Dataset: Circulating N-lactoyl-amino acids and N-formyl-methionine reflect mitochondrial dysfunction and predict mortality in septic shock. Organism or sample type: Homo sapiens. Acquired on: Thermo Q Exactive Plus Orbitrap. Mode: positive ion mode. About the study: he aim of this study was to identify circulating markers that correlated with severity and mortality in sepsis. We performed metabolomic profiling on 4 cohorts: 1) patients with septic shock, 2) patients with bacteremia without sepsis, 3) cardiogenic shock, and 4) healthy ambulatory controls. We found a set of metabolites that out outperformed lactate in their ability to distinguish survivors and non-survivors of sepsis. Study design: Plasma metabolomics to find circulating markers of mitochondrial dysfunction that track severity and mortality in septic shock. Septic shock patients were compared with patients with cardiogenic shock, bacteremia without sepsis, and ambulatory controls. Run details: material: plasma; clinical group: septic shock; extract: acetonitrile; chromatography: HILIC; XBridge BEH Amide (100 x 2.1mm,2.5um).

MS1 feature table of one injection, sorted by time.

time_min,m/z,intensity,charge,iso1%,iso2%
3.83,250.079,8.1e4,-,-,-
3.83,180.029,8.1e4,-,-,-
3.83,282.120,8.0e4,-,-,-
3.83,146.980,7.3e4,-,-,-
3.85,118.065,8.8e5,-,-,-
3.85,266.139,7.7e5,1,16,-
3.85,100.112,5.5e5,-,-,-
3.85,528.316,5.4e5,1,31,-
3.85,144.044,5.3e5,-,-,-
3.85,206.117,4.5e5,1,13,-
3.85,539.248,3.6e5,-,-,-
3.85,355.113,3.5e5,-,-,-
3.85,269.138,3.4e5,-,-,-
3.85,577.148,3.1e5,1,31,-
3.85,338.087,2.9e5,-,-,-
3.85,225.112,2.1e5,-,-,-
3.85,337.142,2.0e5,-,-,-
3.85,99.055,1.9e5,-,-,-
3.85,82.945,1.9e5,-,-,-
3.85,498.269,1.8e5,-,-,-
3.85,203.081,1.6e5,-,-,-
3.85,290.142,1.6e5,-,-,-
3.85,594.175,1.6e5,-,-,-
3.85,249.021,1.6e5,-,-,-
3.85,243.123,1.4e5,-,-,-
3.85,275.090,1.4e5,-,-,-
3.85,167.045,1.3e5,-,-,-
3.85,299.237,1.2e5,-,-,-
3.85,413.069,1.1e5,-,-,-
3.85,308.017,1.1e5,-,-,-
3.85,89.035,8.7e4,-,-,-
3.85,301.062,8.4e4,-,-,-
3.85,283.115,8.2e4,-,-,-
3.85,114.070,8.0e4,-,-,-
3.85,428.069,6.2e4,-,-,-
3.87,122.081,1.2e6,-,-,-
3.87,346.064,1.1e6,1,11,8
3.87,137.046,1.0e6,-,-,-
3.87,298.114,9.8e5,1,10,-
3.87,431.145,9.0e5,1,20,-
3.87,530.104,7.1e5,1,26,-
3.87,166.072,6.1e5,-,-,-
3.87,80.948,5.6e5,-,-,-
3.87,144.066,5.2e5,-,-,-
3.87,360.069,4.3e5,-,-,-
3.87,535.288,3.5e5,-,-,-
3.87,143.107,3.0e5,-,-,-
3.87,624.185,2.7e5,-,-,-
3.87,553.294,2.3e5,-,-,-
3.87,464.112,2.2e5,-,-,-
3.87,465.171,2.1e5,-,-,-
3.87,225.061,2.0e5,-,-,-
3.87,309.133,2.0e5,-,-,-
3.87,300.057,1.9e5,-,-,-
3.87,301.252,1.7e5,-,-,-
3.87,513.299,1.5e5,-,-,-
3.87,269.088,1.5e5,-,-,-
3.87,96.922,1.5e5,-,-,-
3.87,533.271,1.4e5,-,-,-
3.87,477.284,1.4e5,-,-,-
3.87,267.134,1.2e5,-,-,-
3.87,470.126,1.1e5,-,-,-
3.87,530.333,1.0e5,-,-,-
3.87,125.096,9.4e4,-,-,-
3.87,288.119,7.7e4,-,-,-
3.87,209.117,6.9e4,-,-,-
3.87,131.070,6.6e4,-,-,-
3.87,156.077,6.5e4,-,-,-
3.87,457.123,6.1e4,-,-,-
3.89,173.128,1.1e6,1,10,-
3.89,245.095,1.0e6,1,11,-
3.89,508.127,9.2e5,1,25,-
3.89,170.081,3.5e5,-,-,-
3.89,155.045,2.6e5,-,-,-
3.89,172.072,2.0e5,-,-,-
3.89,332.095,2.0e5,-,-,-
3.89,248.075,1.9e5,-,-,-
3.89,197.102,1.7e5,-,-,-
3.89,148.097,1.5e5,-,-,-
3.89,287.100,1.5e5,-,-,-
3.89,159.076,1.3e5,-,-,-
3.89,408.179,8.5e4,-,-,-
3.89,302.102,8.0e4,-,-,-
3.89,280.121,7.0e4,-,-,-
3.89,599.130,6.6e4,-,-,-
3.91,189.087,8.2e5,1,6,-
3.91,219.084,8.2e5,-,-,-
3.91,263.102,4.7e5,-,-,-
3.91,430.316,4.6e5,1,26,-
3.91,168.065,4.4e5,1,10,-
3.91,237.087,3.9e5,-,-,-
3.91,403.150,3.7e5,1,27,-
3.91,319.129,3.4e5,1,18,-
3.91,529.294,3.1e5,1,29,-
3.91,356.134,2.8e5,-,-,-
3.91,162.022,2.2e5,-,-,-
3.91,431.221,1.9e5,-,-,-
3.91,291.118,1.8e5,-,-,-
3.91,219.076,1.7e5,-,-,-
3.91,313.100,1.7e5,-,-,-
